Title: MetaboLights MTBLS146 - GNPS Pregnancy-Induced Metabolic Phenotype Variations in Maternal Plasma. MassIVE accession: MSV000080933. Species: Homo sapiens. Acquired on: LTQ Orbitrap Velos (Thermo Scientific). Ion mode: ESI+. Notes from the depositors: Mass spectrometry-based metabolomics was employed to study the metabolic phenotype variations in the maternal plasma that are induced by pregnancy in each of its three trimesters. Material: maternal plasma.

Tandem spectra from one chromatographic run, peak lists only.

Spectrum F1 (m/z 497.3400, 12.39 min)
479.375(1000)
185.067(79)

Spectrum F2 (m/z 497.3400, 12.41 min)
479.403(529)
185.072(57)
184.149(1000)

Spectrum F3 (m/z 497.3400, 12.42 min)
479.437(306)
478.702(1000)
185.109(32)

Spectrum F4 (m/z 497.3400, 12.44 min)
479.419(334)
478.667(1000)
185.087(32)

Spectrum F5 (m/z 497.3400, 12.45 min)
479.476(500)
478.682(1000)

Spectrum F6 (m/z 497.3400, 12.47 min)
479.408(339)
478.669(1000)
185.093(32)

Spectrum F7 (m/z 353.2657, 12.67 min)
335.402(525)
325.167(329)
322.821(814)
321.334(559)
311.263(285)
309.118(533)
308.246(261)
307.289(307)
297.341(265)
292.986(1000)

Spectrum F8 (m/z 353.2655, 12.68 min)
353.261(506)
341.010(189)
337.377(163)
325.040(643)
322.817(1000)
311.233(195)
309.235(353)
307.202(480)
296.701(149)
293.092(642)

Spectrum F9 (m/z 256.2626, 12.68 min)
241.139(48)
226.173(52)
214.204(77)
186.183(146)
172.205(136)
130.118(217)
116.119(422)
111.111(56)
102.122(956)
88.108(1000)

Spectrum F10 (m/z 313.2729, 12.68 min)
281.306(209)
257.291(1000)
239.271(455)
221.243(81)
137.145(160)
125.140(85)
123.139(284)
109.150(384)
97.133(154)
95.110(387)

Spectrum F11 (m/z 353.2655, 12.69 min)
336.388(1000)
335.356(799)
325.194(688)
322.872(632)
321.282(848)
320.064(506)
310.199(379)
308.921(840)
307.325(692)
293.146(986)

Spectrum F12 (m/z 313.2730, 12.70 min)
281.309(541)
239.272(1000)
221.252(207)
165.183(159)
151.174(171)
137.145(398)
125.124(196)
123.148(675)
111.149(173)
109.139(834)

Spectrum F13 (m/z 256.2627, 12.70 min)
226.209(80)
214.240(113)
200.203(128)
186.210(176)
158.158(153)
130.138(193)
116.140(483)
102.126(962)
100.121(84)
88.095(1000)

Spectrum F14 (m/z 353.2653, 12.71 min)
335.354(449)
325.164(509)
323.222(629)
322.353(297)
321.297(456)
309.259(395)
308.315(1000)
307.362(410)
297.193(341)
293.298(581)

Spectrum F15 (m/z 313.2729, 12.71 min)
281.293(235)
257.299(1000)
239.257(414)
221.218(102)
137.132(169)
125.160(89)
123.113(280)
111.132(79)
109.123(344)
95.103(417)

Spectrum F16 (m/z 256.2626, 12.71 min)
214.263(119)
200.182(126)
186.186(192)
144.125(153)
130.130(202)
116.121(429)
102.135(968)
100.104(100)
97.114(98)
88.092(1000)

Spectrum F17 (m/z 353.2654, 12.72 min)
353.266(566)
335.293(925)
325.160(841)
323.145(736)
321.287(898)
320.373(776)
309.113(670)
308.311(546)
307.347(503)
293.170(1000)

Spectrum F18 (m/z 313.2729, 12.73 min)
281.306(290)
257.276(1000)
239.229(430)
221.247(89)
137.148(173)
125.137(84)
123.135(283)
109.125(372)
97.111(121)
95.124(414)

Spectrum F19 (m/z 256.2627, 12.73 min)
226.283(149)
214.268(235)
213.192(129)
200.238(288)
186.229(463)
158.188(408)
144.184(511)
116.155(1000)
111.124(134)
100.113(215)

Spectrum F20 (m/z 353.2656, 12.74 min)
336.359(290)
335.322(1000)
325.013(932)
323.163(334)
321.312(479)
309.269(432)
308.339(460)
307.285(485)
295.306(247)
293.017(551)

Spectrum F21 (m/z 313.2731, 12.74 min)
281.332(608)
239.297(1000)
165.200(191)
151.192(197)
137.176(375)
125.157(182)
123.152(605)
109.134(844)
103.124(117)
95.129(942)

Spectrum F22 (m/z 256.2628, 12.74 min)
214.187(93)
200.165(124)
186.212(152)
172.189(156)
158.142(144)
144.147(147)
130.148(206)
116.151(441)
102.136(854)
88.104(1000)

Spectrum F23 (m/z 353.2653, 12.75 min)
340.900(233)
335.281(363)
323.178(417)
322.383(249)
321.359(380)
311.169(231)
309.155(343)
297.360(247)
295.335(220)
293.122(1000)

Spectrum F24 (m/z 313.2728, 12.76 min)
281.279(741)
263.312(129)
239.268(1000)
221.246(204)
151.186(204)
137.143(327)
125.148(164)
123.129(575)
109.146(800)
95.131(833)

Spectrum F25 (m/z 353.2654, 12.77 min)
335.234(994)
325.054(600)
323.125(632)
321.376(583)
320.186(625)
310.299(510)
309.219(846)
308.378(954)
307.301(1000)
293.131(697)

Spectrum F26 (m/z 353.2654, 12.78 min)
335.410(711)
325.126(663)
322.853(1000)
321.259(669)
311.268(352)
310.287(638)
309.185(437)
307.276(366)
293.236(812)
279.339(226)

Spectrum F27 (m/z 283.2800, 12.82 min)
266.334(1000)
248.312(746)
247.288(294)
164.167(52)
163.151(53)
150.171(44)
149.138(74)
135.113(57)
111.142(55)
97.126(56)

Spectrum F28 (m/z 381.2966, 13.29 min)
362.872(249)
353.390(216)
349.327(1000)
336.352(576)
325.166(203)
321.351(217)
291.207(173)
283.347(366)
269.150(180)
210.116(236)

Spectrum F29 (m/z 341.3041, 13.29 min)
323.363(199)
309.335(305)
295.288(219)
215.231(185)
193.193(190)
187.143(176)
165.199(176)
151.175(325)
137.165(659)
123.149(1000)

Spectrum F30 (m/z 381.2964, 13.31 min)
349.274(1000)
336.400(316)
335.404(669)
325.313(360)
309.249(276)
293.365(271)
291.299(393)
283.338(382)
269.016(236)
171.174(191)

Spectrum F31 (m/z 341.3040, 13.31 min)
309.271(167)
267.287(1000)
215.255(177)
201.155(157)
151.142(261)
137.136(505)
125.117(177)
123.111(844)
111.148(581)
109.141(962)

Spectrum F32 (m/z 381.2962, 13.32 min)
363.309(1000)
349.402(998)
336.376(562)
335.284(576)
322.368(234)
321.232(429)
309.377(164)
293.224(235)
291.252(391)
226.259(150)

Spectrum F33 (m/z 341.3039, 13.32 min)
309.342(184)
267.337(1000)
215.216(168)
201.204(157)
187.188(145)
165.192(145)
151.126(273)
137.131(503)
125.149(192)
123.139(749)

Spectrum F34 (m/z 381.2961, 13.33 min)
366.280(293)
364.433(383)
363.304(949)
349.314(885)
336.326(324)
335.371(493)
325.365(310)
321.340(1000)
320.124(298)
268.941(488)

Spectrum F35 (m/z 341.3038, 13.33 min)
267.332(921)
215.214(186)
201.159(176)
165.172(139)
151.168(234)
137.150(515)
125.165(152)
123.147(841)
111.124(625)
109.128(1000)

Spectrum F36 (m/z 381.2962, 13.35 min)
353.222(138)
349.283(1000)
337.332(280)
336.339(527)
325.188(176)
283.320(213)
268.740(194)
194.061(131)
189.183(158)
163.136(221)

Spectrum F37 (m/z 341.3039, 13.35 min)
285.348(1000)
201.241(49)
187.106(54)
165.145(46)
151.148(90)
137.127(150)
125.117(48)
123.150(210)
111.143(163)
109.113(253)

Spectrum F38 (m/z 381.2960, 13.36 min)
371.890(223)
365.704(262)
363.406(1000)
345.345(225)
339.228(227)
337.681(547)
336.263(346)
335.324(575)
321.189(696)
279.229(275)

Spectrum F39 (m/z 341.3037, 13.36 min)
267.333(912)
249.312(402)
215.214(159)
201.137(190)
151.159(305)
137.123(532)
125.111(191)
123.134(848)
111.153(714)
109.141(1000)

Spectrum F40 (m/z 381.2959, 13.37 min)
379.243(186)
363.386(256)
349.241(254)
336.304(370)
335.300(404)
325.404(230)
321.335(1000)
265.115(224)
264.280(218)
210.068(247)

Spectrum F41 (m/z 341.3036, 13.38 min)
285.356(1000)
267.326(273)
249.314(96)
201.142(50)
165.140(46)
151.150(73)
137.152(129)
123.128(232)
111.149(139)
109.138(250)

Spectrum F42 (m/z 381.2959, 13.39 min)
349.365(624)
345.406(1000)
339.088(328)
336.334(710)
335.340(365)
310.011(290)
291.149(325)
269.246(259)
210.090(371)
135.111(360)

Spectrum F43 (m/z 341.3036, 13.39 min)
249.316(383)
215.263(213)
201.241(165)
193.179(162)
151.119(294)
137.163(534)
125.149(175)
123.161(748)
111.138(625)
109.145(1000)

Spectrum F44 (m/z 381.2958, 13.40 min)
363.360(628)
350.009(220)
349.354(1000)
336.308(403)
335.298(330)
325.364(486)
321.396(954)
285.289(233)
282.721(418)
191.106(223)

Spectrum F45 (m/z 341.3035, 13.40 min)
285.317(1000)
267.301(240)
249.296(94)
215.203(45)
151.149(73)
137.107(132)
125.140(43)
123.134(190)
111.117(140)
109.131(228)

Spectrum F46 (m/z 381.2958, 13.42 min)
363.274(725)
351.787(342)
349.345(1000)
348.731(996)
345.294(688)
309.363(378)
305.360(605)
283.277(493)
223.270(326)
189.046(397)

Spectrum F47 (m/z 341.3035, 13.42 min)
285.311(1000)
267.293(266)
249.301(105)
187.093(47)
165.163(48)
151.149(82)
137.110(148)
123.130(210)
111.125(161)
109.116(261)

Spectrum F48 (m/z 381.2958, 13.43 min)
363.440(458)
362.812(260)
349.182(328)
345.194(210)
336.388(344)
335.407(588)
323.143(233)
321.340(1000)
283.335(261)
189.158(204)

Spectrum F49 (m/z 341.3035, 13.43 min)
285.332(1000)
267.299(282)
249.289(78)
201.125(45)
187.157(54)
151.157(73)
137.100(142)
123.139(231)
111.149(154)
109.116(249)

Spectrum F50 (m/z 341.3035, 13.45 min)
267.336(966)
215.274(144)
187.143(162)
165.135(157)
151.154(298)
137.133(501)
125.160(164)
123.122(752)
111.153(613)
109.133(1000)

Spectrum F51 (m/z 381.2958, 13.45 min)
363.402(754)
349.312(410)
336.327(226)
335.333(364)
322.166(154)
321.306(1000)
283.280(171)
280.292(165)
210.061(129)
201.105(148)

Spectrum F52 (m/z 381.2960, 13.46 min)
364.337(193)
345.361(165)
336.288(279)
325.167(204)
323.337(227)
321.313(1000)
313.373(177)
305.373(207)
283.356(285)
229.233(131)

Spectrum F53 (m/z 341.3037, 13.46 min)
285.333(1000)
267.256(244)
249.273(88)
187.132(50)
165.153(48)
151.126(86)
137.127(145)
123.117(218)
111.142(197)
109.126(261)

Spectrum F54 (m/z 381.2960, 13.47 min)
349.231(409)
337.252(104)
336.291(388)
335.306(220)
321.315(1000)
311.325(136)
305.304(184)
293.343(105)
285.300(147)
202.241(106)

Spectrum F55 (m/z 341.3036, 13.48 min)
267.314(929)
201.116(192)
187.186(195)
165.180(144)
151.139(344)
137.147(515)
125.132(190)
123.119(729)
111.146(572)
109.129(1000)

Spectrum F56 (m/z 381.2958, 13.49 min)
376.162(99)
363.422(634)
349.395(465)
336.414(177)
335.406(155)
323.283(117)
321.291(1000)
307.320(105)
285.198(106)
283.316(171)

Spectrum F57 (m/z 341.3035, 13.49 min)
309.350(167)
267.330(1000)
247.270(114)
229.283(135)
215.153(221)
201.175(180)
187.136(197)
173.072(108)
137.147(523)
123.132(873)

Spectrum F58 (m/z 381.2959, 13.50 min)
364.313(229)
363.404(1000)
349.198(481)
345.425(310)
336.331(749)
325.021(117)
283.321(448)
255.285(159)
210.114(328)
191.216(120)

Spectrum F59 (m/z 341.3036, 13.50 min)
249.314(600)
215.265(347)
193.194(293)
187.145(334)
173.139(259)
165.189(353)
151.181(546)
149.134(188)
137.180(1000)
135.164(255)

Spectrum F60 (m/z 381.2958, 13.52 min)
363.424(1000)
353.424(387)
349.419(387)
348.777(277)
345.337(797)
336.340(715)
335.323(659)
325.349(409)
283.352(965)
210.098(281)

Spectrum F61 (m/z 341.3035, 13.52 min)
285.324(1000)
267.323(237)
201.113(48)
165.163(45)
151.116(69)
137.146(129)
125.142(53)
123.149(209)
111.125(152)
109.128(241)

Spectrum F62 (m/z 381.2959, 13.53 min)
351.322(82)
349.380(206)
345.388(216)
337.289(52)
335.369(315)
325.377(74)
323.260(84)
321.324(1000)
283.339(343)
241.224(62)

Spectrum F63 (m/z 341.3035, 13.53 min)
309.332(49)
285.347(1000)
267.315(239)
249.301(105)
187.210(47)
151.174(66)
137.116(151)
123.159(215)
111.135(157)
109.142(236)

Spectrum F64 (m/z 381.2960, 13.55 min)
363.375(647)
349.139(812)
345.309(464)
336.385(469)
335.373(290)
325.334(210)
321.348(1000)
293.282(116)
283.344(642)
269.127(147)

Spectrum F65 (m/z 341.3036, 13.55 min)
285.322(1000)
267.298(272)
215.231(49)
201.083(52)
187.076(56)
151.131(71)
137.129(140)
125.103(51)
123.102(229)
109.130(257)

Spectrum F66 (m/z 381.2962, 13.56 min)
363.420(535)
345.315(164)
337.377(143)
336.377(241)
335.396(215)
323.070(87)
321.355(1000)
289.235(90)
211.170(72)
210.130(129)

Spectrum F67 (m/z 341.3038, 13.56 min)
323.319(150)
309.376(207)
249.312(316)
201.195(155)
187.181(203)
151.157(248)
137.152(517)
125.160(181)
123.155(783)
109.127(1000)

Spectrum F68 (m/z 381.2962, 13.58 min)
363.333(521)
351.294(107)
350.324(102)
349.336(229)
336.327(127)
331.338(75)
322.364(78)
321.312(1000)
269.160(155)
210.172(101)

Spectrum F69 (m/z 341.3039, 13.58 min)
309.331(214)
215.176(207)
201.132(297)
187.106(274)
179.153(209)
173.082(240)
165.192(244)
137.168(678)
123.126(1000)
111.149(783)

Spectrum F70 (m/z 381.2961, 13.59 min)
363.343(683)
351.273(100)
349.329(263)
345.356(240)
335.268(272)
325.199(118)
321.285(1000)
307.349(146)
283.267(438)
269.129(105)

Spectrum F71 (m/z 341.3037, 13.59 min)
309.330(297)
267.329(1000)
249.308(348)
201.153(178)
187.111(225)
165.179(170)
151.167(337)
137.164(550)
123.121(845)
109.112(853)

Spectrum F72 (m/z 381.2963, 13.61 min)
363.338(507)
353.314(78)
349.410(237)
345.405(306)
336.270(226)
335.247(204)
325.321(90)
321.297(1000)
283.319(565)
269.268(105)

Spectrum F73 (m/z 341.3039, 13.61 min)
309.336(55)
285.343(1000)
267.316(258)
249.289(98)
215.241(60)
151.157(79)
137.150(136)
123.137(221)
111.147(159)
109.141(270)

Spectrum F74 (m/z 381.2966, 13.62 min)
363.368(364)
349.308(316)
345.287(208)
336.336(83)
335.245(112)
325.217(201)
321.317(1000)
305.354(55)
301.351(80)
283.274(327)

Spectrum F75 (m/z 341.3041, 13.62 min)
323.380(231)
309.339(397)
215.181(177)
201.122(254)
187.109(254)
165.171(280)
139.102(167)
137.177(705)
125.164(202)
123.146(1000)

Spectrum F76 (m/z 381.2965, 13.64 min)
349.298(298)
348.210(90)
345.404(272)
337.405(102)
335.387(373)
325.374(71)
321.356(1000)
283.321(559)
255.212(77)
189.148(90)

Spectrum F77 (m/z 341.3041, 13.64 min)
323.275(199)
309.377(282)
215.186(220)
201.152(234)
187.181(221)
173.220(189)
165.152(175)
151.166(321)
137.170(643)
123.138(1000)

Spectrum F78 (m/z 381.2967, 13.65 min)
363.430(479)
349.221(247)
345.283(300)
337.307(97)
336.290(129)
335.232(317)
325.102(97)
321.296(1000)
283.303(489)
210.150(129)

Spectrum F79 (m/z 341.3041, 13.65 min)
323.388(244)
309.378(288)
249.303(353)
201.066(237)
187.103(246)
151.147(273)
137.151(504)
125.146(182)
111.150(568)
109.126(1000)

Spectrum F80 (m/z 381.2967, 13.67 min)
363.371(468)
349.379(235)
345.295(254)
336.293(208)
335.162(224)
325.400(120)
321.258(1000)
283.270(403)
269.230(80)
255.245(92)

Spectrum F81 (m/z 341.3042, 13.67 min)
285.345(1000)
277.317(50)
267.306(261)
249.304(95)
215.065(60)
187.075(54)
151.166(68)
137.138(134)
123.139(220)
111.153(143)

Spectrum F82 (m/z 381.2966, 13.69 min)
363.419(538)
351.329(106)
349.275(266)
345.341(395)
336.390(167)
335.301(225)
325.349(99)
321.307(1000)
283.324(464)
269.174(100)

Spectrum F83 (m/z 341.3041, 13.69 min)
323.372(217)
309.362(405)
215.197(218)
201.123(217)
187.104(254)
173.115(188)
151.193(281)
137.140(521)
125.130(192)
109.138(1000)

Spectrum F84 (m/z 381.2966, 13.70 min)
371.940(91)
363.337(430)
353.307(104)
349.378(349)
345.287(259)
336.374(123)
335.385(267)
325.189(124)
321.320(1000)
283.316(350)

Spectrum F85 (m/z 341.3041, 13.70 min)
309.300(145)
285.343(1000)
267.293(259)
201.107(59)
187.073(77)
151.098(77)
137.110(138)
123.124(245)
111.119(158)
109.134(277)

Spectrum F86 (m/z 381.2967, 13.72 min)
363.370(509)
351.172(75)
349.255(279)
345.303(303)
336.308(175)
335.327(280)
321.319(1000)
305.342(98)
283.318(488)
269.247(127)

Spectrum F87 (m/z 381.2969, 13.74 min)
363.386(625)
349.198(366)
345.355(263)
337.270(101)
336.260(252)
335.249(273)
321.275(1000)
269.256(189)
237.153(81)
189.204(89)

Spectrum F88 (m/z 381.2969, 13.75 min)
363.386(576)
349.403(272)
345.308(307)
336.341(178)
335.250(400)
324.977(119)
321.297(1000)
311.317(98)
283.253(571)
269.230(116)

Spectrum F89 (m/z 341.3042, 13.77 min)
323.388(80)
309.347(143)
285.355(1000)
277.319(54)
215.195(66)
201.148(63)
187.100(61)
151.182(59)
137.164(138)
123.167(216)

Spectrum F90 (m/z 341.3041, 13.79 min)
323.355(308)
309.345(613)
277.295(219)
229.221(203)
215.227(198)
201.154(269)
187.117(269)
173.140(201)
137.144(576)
109.145(1000)

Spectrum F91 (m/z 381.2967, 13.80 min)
363.312(549)
349.243(238)
345.304(319)
337.289(108)
336.370(202)
335.358(254)
325.241(143)
321.299(1000)
305.334(101)
283.261(552)

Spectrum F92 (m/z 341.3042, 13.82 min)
323.308(81)
309.354(184)
285.356(1000)
277.290(62)
201.119(65)
187.151(68)
151.182(79)
137.173(132)
125.145(51)
123.157(211)

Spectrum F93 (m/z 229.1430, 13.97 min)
211.171(1000)
201.128(66)
199.086(83)
197.073(83)
193.164(133)
185.112(34)
147.117(453)
141.138(43)
129.103(362)
111.116(76)

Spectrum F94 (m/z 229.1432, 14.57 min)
211.150(1000)
199.047(71)
197.046(75)
193.153(135)
187.126(59)
147.083(522)
141.129(39)
129.103(396)

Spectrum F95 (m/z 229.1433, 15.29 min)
211.148(1000)
201.154(35)
198.895(57)
197.049(86)
193.118(108)
187.180(32)
147.120(480)
129.104(376)
111.093(72)

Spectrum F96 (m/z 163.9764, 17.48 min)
136.065(36)
135.040(30)
133.987(509)
132.988(39)
131.927(1000)
117.959(198)

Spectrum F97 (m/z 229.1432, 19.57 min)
211.164(1000)
197.016(44)
193.133(113)
147.122(484)
129.104(370)
111.128(83)

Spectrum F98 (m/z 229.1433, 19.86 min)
211.167(1000)
197.168(55)
193.168(131)
147.097(474)
141.131(42)
129.104(394)
111.118(77)
